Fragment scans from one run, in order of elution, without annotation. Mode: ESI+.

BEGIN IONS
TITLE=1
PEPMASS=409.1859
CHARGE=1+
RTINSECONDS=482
171.1171 52
187.1119 56
211.1121 73
215.1071 67
225.1277 58
229.1223 79
239.1076 62
243.1015 59
243.1384 62
253.1230 67
257.1174 79
271.1332 95
285.1129 60
285.1490 59
289.1437 60
299.1281 98
313.1434 64
317.1392 77
331.1542 100
349.1649 55
359.1494 69
377.1610 71
END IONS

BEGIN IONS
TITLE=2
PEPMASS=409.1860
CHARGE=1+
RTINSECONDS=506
197.0964 48
201.0906 47
211.1122 66
215.1070 56
229.1226 63
239.1076 56
243.1018 55
243.1380 60
253.1232 50
257.1175 83
271.1331 96
275.1280 52
285.1125 63
289.1442 51
299.1285 86
317.1387 98
331.1544 74
345.1336 77
349.1654 54
359.1488 56
377.1598 100
409.1901 70
END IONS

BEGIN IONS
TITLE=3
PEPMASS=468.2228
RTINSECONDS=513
210.1128 98
253.1241 38
271.1331 39
281.1173 46
295.1333 37
299.1282 46
313.1436 57
327.1593 37
331.1540 38
341.1385 61
345.1706 35
355.1911 37
359.1487 57
373.1642 67
373.2065 37
387.1411 45
391.1760 47
401.1528 63
401.1983 47
419.1680 100
433.1734 39
451.1917 44
END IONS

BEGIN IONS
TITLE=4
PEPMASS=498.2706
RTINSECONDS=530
215.1075 37
269.1179 41
283.1326 48
297.1123 38
297.1482 37
301.1435 35
311.1279 56
311.1649 35
325.1431 36
329.1389 53
343.1548 47
357.1319 41
361.1658 34
371.1483 66
371.1872 46
389.1570 77
403.1700 40
417.1454 38
421.1862 43
431.1617 59
449.1778 100
463.1833 39
END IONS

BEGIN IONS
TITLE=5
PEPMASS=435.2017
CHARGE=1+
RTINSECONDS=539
109.0652 26
161.0960 27
199.1124 22
227.1073 28
229.1222 22
251.1087 23
251.1431 22
255.1387 27
265.1230 30
269.1524 25
279.1382 33
283.1328 42
297.1488 38
311.1271 25
315.1597 33
325.1434 30
343.1543 40
357.1698 29
375.1842 22
385.1638 36
403.1762 40
435.2057 100
END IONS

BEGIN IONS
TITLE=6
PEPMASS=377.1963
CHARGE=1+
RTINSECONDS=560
119.0859 71
123.0808 58
171.1171 39
183.1167 40
211.1119 43
211.1331 100
225.1278 42
229.1223 43
239.1430 53
243.1380 47
257.1173 47
257.1535 58
267.1380 51
271.1668 42
285.1125 41
285.1484 54
299.1646 72
317.1754 43
327.1594 67
345.1698 77
359.1852 42
377.2001 57
END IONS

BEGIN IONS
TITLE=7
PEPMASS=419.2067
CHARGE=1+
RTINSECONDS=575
119.0859 32
133.1014 30
145.1017 25
157.1010 27
171.1171 29
183.1172 26
211.1122 31
225.1275 30
239.1431 30
253.1232 28
267.1381 48
281.1544 32
285.1484 26
295.1329 28
299.1646 35
309.1483 30
327.1594 38
341.1744 42
359.1858 33
369.1690 27
387.1802 41
419.2114 100
END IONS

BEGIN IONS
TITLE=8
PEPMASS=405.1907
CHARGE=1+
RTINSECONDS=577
107.0859 33
119.0859 34
157.1011 43
197.1333 34
225.1275 42
253.1229 54
267.1384 48
281.1538 33
285.1486 44
295.1331 42
295.1697 33
299.1648 35
313.1440 44
327.1591 35
327.1957 38
328.0143 36
345.1702 44
355.1911 35
373.1618 42
373.2052 43
387.2218 35
405.1871 100
END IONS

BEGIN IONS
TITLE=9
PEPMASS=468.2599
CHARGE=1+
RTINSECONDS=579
107.0861 35
184.0735 52
267.1382 41
281.1535 45
285.1483 38
299.1287 37
299.1645 42
309.1487 35
313.1436 43
313.1802 45
327.1224 36
327.1595 56
341.1752 69
345.1700 39
359.1477 48
359.1861 63
369.1703 41
373.2012 69
387.1824 68
401.1985 82
419.2133 100
433.2287 47
END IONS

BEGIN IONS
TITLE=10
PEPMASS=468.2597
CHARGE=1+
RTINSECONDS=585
104.1073 38
107.0860 40
119.0858 46
184.0734 53
281.1540 55
295.1692 37
299.1649 42
309.1489 49
313.1434 37
313.1807 60
327.1595 52
341.1752 88
345.1703 39
359.1490 46
359.1865 62
369.1708 50
373.2017 64
387.1830 61
391.2187 38
401.1968 75
419.2122 100
433.2231 60
END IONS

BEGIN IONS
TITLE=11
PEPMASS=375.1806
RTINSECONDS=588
107.0861 47
133.1016 50
197.1319 48
209.1329 55
223.1128 53
227.1068 46
227.1431 46
237.1283 62
239.1437 48
241.1229 77
241.1589 95
255.1380 81
269.1538 61
283.1339 91
283.1699 65
297.1491 70
297.1860 55
315.1599 91
315.1967 54
343.1549 85
343.1918 48
375.1786 100
END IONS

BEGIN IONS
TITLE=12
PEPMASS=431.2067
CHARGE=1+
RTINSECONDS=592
81.0705 18
105.0706 17
107.0857 19
119.0859 20
121.1016 19
123.0808 16
133.1016 19
135.0807 18
145.1019 18
173.0964 15
237.1280 16
251.1439 15
279.1384 20
293.1545 19
311.1642 17
321.1486 17
339.1601 21
353.1750 18
371.1852 19
381.1665 16
399.1785 21
431.2044 100
END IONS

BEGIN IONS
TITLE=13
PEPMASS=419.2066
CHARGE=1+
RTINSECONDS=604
107.0859 35
119.0857 53
121.1014 32
133.1012 37
145.1013 36
157.1016 32
171.1170 34
183.1170 34
187.1118 34
211.1120 35
225.1281 33
253.1227 33
267.1385 39
281.1545 35
285.1495 34
299.1644 34
309.1496 36
327.1592 48
341.1746 35
359.1850 33
387.1764 36
419.2030 100
END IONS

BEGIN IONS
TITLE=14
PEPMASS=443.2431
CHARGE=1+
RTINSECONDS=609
81.0706 67
93.0706 76
95.0861 67
105.0701 68
107.0860 81
109.0652 73
109.1017 70
119.0860 90
121.1015 75
123.0805 69
133.1012 88
135.0807 68
145.1008 68
157.1012 81
159.0803 68
171.1170 82
173.0962 66
185.0963 66
199.1120 73
203.1068 62
411.1864 65
443.2493 100
END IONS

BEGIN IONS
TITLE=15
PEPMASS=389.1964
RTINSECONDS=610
105.0703 29
119.0860 35
121.1012 33
133.1011 31
171.1168 28
209.1329 39
223.1126 32
223.1489 30
237.1272 35
251.1430 39
255.1375 36
269.1538 49
279.1382 34
283.1325 29
297.1487 68
311.1642 40
311.2007 33
315.1594 31
329.1743 46
357.1692 56
357.2068 31
389.1942 100
END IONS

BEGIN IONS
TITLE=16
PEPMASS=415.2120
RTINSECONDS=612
81.0706 26
95.0862 29
107.0861 35
119.0859 43
121.1014 24
133.1012 29
145.1013 26
157.1010 23
159.0805 21
171.1171 21
173.0964 23
185.0961 22
195.1170 24
199.1124 26
295.1697 30
305.1530 21
323.1645 31
337.1784 21
355.1922 34
383.1841 37
397.1936 23
415.2102 100
END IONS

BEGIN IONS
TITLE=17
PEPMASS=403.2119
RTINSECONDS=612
107.0860 31
119.0859 27
121.1014 24
145.1011 26
157.1014 25
173.0963 28
197.1322 25
199.1119 25
209.1329 27
223.1488 30
241.1230 25
265.1590 27
269.1533 29
283.1702 32
293.1542 35
311.1643 44
325.1808 31
329.1753 25
343.1917 31
371.1847 46
371.2242 26
403.2105 100
END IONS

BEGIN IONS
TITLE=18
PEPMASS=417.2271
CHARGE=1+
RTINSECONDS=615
81.0706 57
93.0705 56
95.0860 69
107.0858 71
119.0858 77
121.1015 53
133.1015 67
145.1015 55
171.1171 55
173.0962 58
185.1327 56
197.1324 59
223.1488 55
265.1584 57
279.1752 70
297.1856 71
307.1696 80
325.1808 90
339.1958 64
357.2070 80
367.1902 61
385.2032 100
END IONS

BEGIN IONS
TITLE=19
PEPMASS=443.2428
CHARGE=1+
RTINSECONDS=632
81.0706 36
83.0497 24
95.0862 40
105.0705 26
107.0861 40
109.0653 27
109.1017 26
119.0858 30
121.1016 36
123.1172 23
133.1012 38
145.1011 41
157.1018 25
159.1172 22
171.1173 28
173.0965 28
175.0159 23
197.0815 41
331.1303 41
383.2218 22
411.2185 37
443.2477 100
END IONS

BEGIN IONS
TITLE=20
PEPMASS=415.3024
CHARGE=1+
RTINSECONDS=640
89.0603 9
93.0705 8
95.0860 8
107.0858 9
119.0859 15
121.0651 14
121.1015 10
122.0685 6
133.1015 8
135.0808 7
145.1013 8
165.0916 10
171.1173 6
173.0963 6
187.1122 14
231.1387 10
271.1530 8
272.1574 14
323.2005 6
355.2268 6
383.2220 13
415.3016 100
END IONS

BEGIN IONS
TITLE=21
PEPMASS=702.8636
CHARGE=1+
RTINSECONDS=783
90.9773 28
158.9643 36
226.9517 100
294.9390 6
362.9265 22
430.9138 6
END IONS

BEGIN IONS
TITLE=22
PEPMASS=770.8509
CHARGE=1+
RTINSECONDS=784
90.9771 21
91.9532 5
93.0355 5
158.9645 30
184.0730 11
226.9518 100
230.7958 4
294.9405 6
358.6856 5
362.9255 25
430.9140 13
577.1502 6
587.2444 4
605.6902 5
640.5922 5
643.8794 5
655.3577 5
674.5711 5
END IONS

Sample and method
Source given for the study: environmental samples
MS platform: Q Exactive
Preparation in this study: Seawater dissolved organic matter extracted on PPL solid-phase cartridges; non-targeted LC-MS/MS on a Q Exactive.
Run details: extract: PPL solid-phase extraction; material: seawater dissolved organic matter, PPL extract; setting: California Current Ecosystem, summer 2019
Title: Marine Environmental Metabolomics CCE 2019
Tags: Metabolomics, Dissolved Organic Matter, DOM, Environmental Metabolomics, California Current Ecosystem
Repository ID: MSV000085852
